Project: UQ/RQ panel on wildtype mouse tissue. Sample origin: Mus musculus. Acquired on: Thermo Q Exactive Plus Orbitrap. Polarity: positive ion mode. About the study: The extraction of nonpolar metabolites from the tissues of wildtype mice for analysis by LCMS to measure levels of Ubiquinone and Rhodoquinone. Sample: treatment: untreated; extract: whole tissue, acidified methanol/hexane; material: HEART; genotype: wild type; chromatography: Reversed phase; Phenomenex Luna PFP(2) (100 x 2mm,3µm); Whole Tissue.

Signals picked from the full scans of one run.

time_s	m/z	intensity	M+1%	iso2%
258	747.538	2.0e4	-	-
258	939.736	1.8e4	-	-
258	917.705	1.8e4	-	-
258	754.634	1.7e4	-	-
258	863.623	1.7e4	-	-
258	782.614	1.6e4	-	-
258	862.497	1.3e4	-	-
258	666.458	1.3e4	-	-
258	626.490	1.2e4	-	-
259	868.683	2.7e4	-	-
259	710.481	2.4e4	-	-
259	742.580	2.0e4	-	-
259	676.544	1.5e4	-	-
259	751.056	1.2e4	-	-
259	879.595	1.9e4	-	-
259	813.621	1.9e4	-	-
260	694.604	2.9e4	-	-
260	731.407	2.0e4	-	-
260	800.600	1.7e4	-	-
260	663.991	1.3e4	-	-
260	831.619	1.2e4	-	-
260	968.681	1.2e4	-	-
260	651.548	1.2e4	-	-
260	649.533	1.1e4	-	-
261	761.582	2.4e4	-	-
261	687.386	2.3e4	-	-
261	700.558	2.3e4	-	-
261	713.429	2.2e4	-	-
261	756.604	1.9e4	-	-
261	755.571	1.8e4	-	-
261	935.645	1.7e4	-	-
261	695.591	1.4e4	-	-
261	606.532	1.2e4	-	-
261	722.034	1.2e4	-	-
261	824.664	2.8e4	-	-
261	622.544	2.3e4	-	-
261	762.569	1.9e4	-	-
261	845.631	1.7e4	-	-
261	848.643	1.4e4	-	-
261	664.563	1.4e4	-	-
